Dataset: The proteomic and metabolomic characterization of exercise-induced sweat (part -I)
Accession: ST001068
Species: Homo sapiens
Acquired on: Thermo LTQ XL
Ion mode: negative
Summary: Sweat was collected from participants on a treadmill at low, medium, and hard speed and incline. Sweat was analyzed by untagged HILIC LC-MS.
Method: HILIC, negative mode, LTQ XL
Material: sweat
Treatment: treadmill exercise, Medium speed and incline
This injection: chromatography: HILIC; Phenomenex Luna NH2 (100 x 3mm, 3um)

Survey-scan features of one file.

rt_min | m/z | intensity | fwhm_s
11.39 | 106.041 | 6.7e5 | 72
11.39 | 109.041 | 5.5e4 | 3
11.39 | 111.020 | 2.2e4 | 5
11.39 | 134.036 | 3.9e4 | 8
11.41 | 135.031 | 1.9e4 | 2
11.44 | 114.020 | 2.5e4 | 4
11.47 | 120.057 | 2.2e4 | 7
11.48 | 186.816 | 2.2e4 | 2
11.53 | 145.052 | 2.5e4 | 5
11.53 | 107.036 | 2.3e4 | 4
11.53 | 107.026 | 4.6e4 | 25
11.53 | 114.020 | 2.9e4 | 3
11.53 | 108.021 | 2.2e4 | 1
11.53 | 125.036 | 2.1e4 | 3
11.53 | 111.020 | 1.9e4 | 2
11.53 | 136.052 | 4.4e4 | 22
11.55 | 122.037 | 2.6e4 | 7
11.55 | 135.031 | 2.3e4 | 3
11.58 | 114.020 | 2.3e4 | 4
11.59 | 145.052 | 2.0e4 | 4
11.61 | 107.036 | 1.9e4 | 2
11.63 | 134.037 | 2.7e4 | 5
11.65 | 186.793 | 1.9e4 | 3
11.72 | 134.037 | 2.5e4 | 5
11.75 | 114.020 | 2.4e4 | 2
11.75 | 111.021 | 2.1e4 | 4
11.75 | 107.045 | 3.1e4 | 2
11.76 | 145.053 | 2.2e4 | 1
11.79 | 135.030 | 2.7e4 | 12
11.81 | 134.036 | 2.4e4 | 4
11.82 | 114.020 | 2.0e4 | 2
11.86 | 107.045 | 2.6e4 | 3
11.89 | 129.056 | 2.1e4 | 6
11.90 | 107.025 | 2.5e4 | 4
11.95 | 135.030 | 3.0e4 | 2
11.96 | 107.026 | 2.3e4 | 4
11.98 | 136.053 | 2.5e4 | 1
12.00 | 135.030 | 2.3e4 | 7
12.01 | 186.801 | 1.9e4 | 2
12.07 | 136.052 | 2.2e4 | 1
12.09 | 128.960 | 3.7e4 | 20
12.11 | 129.056 | 2.2e4 | 7
12.12 | 174.957 | 1.9e4 | 2
12.12 | 186.813 | 2.1e4 | 3
12.13 | 107.025 | 1.7e4 | 2
12.14 | 135.031 | 2.2e4 | 3
12.17 | 174.957 | 2.4e4 | 3
12.22 | 100.961 | 2.8e4 | 6
12.25 | 109.041 | 2.5e4 | 3
12.26 | 129.056 | 1.9e4 | 2
12.30 | 100.961 | 2.4e4 | 2
12.31 | 135.030 | 3.2e4 | 10
12.37 | 109.041 | 2.0e4 | 5
12.40 | 135.030 | 2.8e4 | 15
12.44 | 129.056 | 2.9e4 | 15
12.46 | 186.801 | 2.3e4 | 2
12.52 | 115.040 | 1.6e4 | 1
12.54 | 186.818 | 2.5e4 | 2
12.70 | 135.030 | 2.7e4 | 6
12.71 | 129.056 | 2.6e4 | 11
12.77 | 140.987 | 3.3e4 | 6
12.78 | 135.030 | 2.5e4 | 4
12.83 | 128.960 | 2.1e4 | 3
12.84 | 121.030 | 3.6e4 | 102
12.93 | 115.040 | 2.1e4 | 2
12.94 | 186.815 | 2.8e4 | 2
12.96 | 140.987 | 3.8e4 | 8
12.99 | 186.806 | 2.7e4 | 1
13.06 | 135.030 | 3.6e4 | 4
13.08 | 186.805 | 2.1e4 | 2
13.11 | 128.960 | 2.1e4 | 2
13.12 | 129.056 | 2.5e4 | 5
13.17 | 121.030 | 2.9e4 | 1
13.25 | 129.056 | 2.9e4 | 4
13.27 | 140.986 | 3.6e4 | 2
13.29 | 135.030 | 3.3e4 | 14
13.29 | 129.056 | 2.8e4 | 2
13.33 | 140.987 | 2.4e4 | 2
13.36 | 140.986 | 2.4e4 | 2
13.37 | 129.056 | 3.4e4 | 5
13.46 | 129.056 | 2.6e4 | 3
13.47 | 121.030 | 2.9e4 | 2
13.53 | 135.030 | 3.3e4 | 3
13.54 | 100.961 | 7.6e4 | 83
13.56 | 186.814 | 3.1e4 | 2
13.56 | 135.031 | 3.5e4 | 3
13.56 | 129.056 | 2.7e4 | 7
13.58 | 121.030 | 3.1e4 | 1
13.62 | 186.811 | 2.6e4 | 3
13.63 | 135.030 | 3.3e4 | 7
13.72 | 166.014 | 2.0e4 | 2
13.77 | 129.056 | 3.2e4 | 15
13.78 | 121.030 | 2.7e4 | 7
13.81 | 135.030 | 3.2e4 | 2
13.88 | 128.960 | 2.6e4 | 1
13.92 | 135.030 | 3.4e4 | 3
13.99 | 129.056 | 3.2e4 | 8
14.00 | 135.030 | 2.9e4 | 5
14.04 | 257.070 | 2.5e4 | 1
14.04 | 121.030 | 2.4e4 | 2
14.04 | 128.961 | 2.5e4 | 1
14.08 | 186.788 | 2.4e4 | 1
14.09 | 186.823 | 2.2e4 | 2
14.09 | 135.031 | 3.9e4 | 11
14.09 | 257.070 | 3.1e4 | 2
14.11 | 129.056 | 3.4e4 | 3
14.18 | 257.069 | 2.9e4 | 7
14.20 | 186.809 | 3.9e4 | 2
14.29 | 128.960 | 2.2e4 | 2
14.30 | 257.070 | 3.6e4 | 6
14.33 | 135.031 | 3.1e4 | 3
14.35 | 121.030 | 3.4e4 | 9
14.38 | 129.056 | 3.3e4 | 13
14.41 | 135.030 | 3.3e4 | 4
14.44 | 129.056 | 3.4e4 | 4
14.55 | 135.031 | 3.1e4 | 1
14.55 | 186.814 | 3.1e4 | 2
14.57 | 257.069 | 4.2e4 | 3
14.58 | 135.030 | 3.4e4 | 2
14.62 | 129.056 | 3.2e4 | 11
14.67 | 135.030 | 3.5e4 | 4
14.68 | 128.959 | 3.4e4 | 4
14.73 | 129.056 | 3.5e4 | 11
14.76 | 257.070 | 3.6e4 | 2
14.76 | 186.809 | 3.0e4 | 3
14.77 | 135.030 | 3.1e4 | 2
14.86 | 135.031 | 3.3e4 | 1
14.89 | 186.798 | 3.6e4 | 2
14.91 | 121.030 | 3.0e4 | 3
14.94 | 135.031 | 3.0e4 | 4
14.98 | 186.806 | 3.4e4 | 3
15.03 | 121.030 | 2.5e4 | 1
15.03 | 257.070 | 3.4e4 | 3
15.06 | 129.056 | 3.1e4 | 11
15.07 | 135.031 | 4.4e4 | 2
15.07 | 257.071 | 3.0e4 | 2
15.08 | 186.817 | 3.2e4 | 1
15.13 | 186.805 | 3.2e4 | 3
15.15 | 257.069 | 3.0e4 | 4
15.18 | 128.960 | 2.5e4 | 4
15.25 | 129.056 | 3.5e4 | 9
15.28 | 186.805 | 2.8e4 | 2
15.32 | 129.056 | 2.7e4 | 3
15.34 | 186.799 | 3.5e4 | 2
15.34 | 115.040 | 2.6e4 | 2
15.35 | 135.030 | 3.0e4 | 4
15.37 | 121.030 | 2.2e4 | 2
15.37 | 257.070 | 3.2e4 | 10
15.42 | 129.056 | 3.9e4 | 4
15.46 | 137.010 | 2.2e4 | 2
15.46 | 186.820 | 3.9e4 | 4
15.50 | 128.960 | 2.6e4 | 2
15.53 | 121.030 | 2.7e4 | 3
15.53 | 257.070 | 3.7e4 | 4
15.57 | 121.030 | 3.0e4 | 2
15.65 | 128.960 | 2.5e4 | 2
15.69 | 186.827 | 2.7e4 | 2
15.72 | 135.030 | 3.9e4 | 6
15.72 | 257.070 | 3.7e4 | 8
15.74 | 129.056 | 3.1e4 | 6
15.80 | 128.960 | 3.4e4 | 9
15.81 | 129.056 | 3.3e4 | 3
15.84 | 257.070 | 3.7e4 | 6
15.87 | 135.030 | 3.2e4 | 3
15.89 | 257.071 | 4.2e4 | 2
15.89 | 121.030 | 2.4e4 | 3
15.92 | 186.814 | 3.0e4 | 1
15.97 | 128.960 | 3.1e4 | 1
15.97 | 129.056 | 2.9e4 | 4
15.97 | 257.070 | 3.8e4 | 6
16.01 | 135.030 | 3.5e4 | 3
16.05 | 186.799 | 3.3e4 | 1
16.07 | 257.069 | 3.7e4 | 5
16.08 | 129.056 | 3.1e4 | 5
16.14 | 128.960 | 3.5e4 | 14
16.17 | 129.056 | 2.5e4 | 3
16.23 | 129.056 | 3.8e4 | 4
16.26 | 186.800 | 3.6e4 | 2
16.29 | 186.805 | 3.7e4 | 1
16.31 | 129.056 | 3.2e4 | 1
16.35 | 100.961 | 4.4e4 | 20
16.35 | 121.031 | 3.0e4 | 2
16.35 | 128.960 | 3.6e4 | 14
16.40 | 186.812 | 4.5e4 | 3
16.40 | 129.057 | 2.2e4 | 2
16.45 | 135.030 | 2.4e4 | 2
16.50 | 257.070 | 3.8e4 | 11
16.50 | 186.808 | 3.9e4 | 3
16.50 | 166.015 | 2.5e4 | 2
16.51 | 129.056 | 2.6e4 | 2
16.63 | 257.070 | 4.2e4 | 6
16.65 | 128.960 | 3.4e4 | 2
16.68 | 128.960 | 2.8e4 | 4
16.69 | 186.796 | 3.3e4 | 1
16.69 | 100.961 | 4.6e4 | 14
16.77 | 128.960 | 3.6e4 | 3
16.83 | 166.015 | 2.6e4 | 2
16.85 | 186.808 | 2.7e4 | 1
16.87 | 129.056 | 3.2e4 | 7
16.93 | 257.070 | 2.9e4 | 1
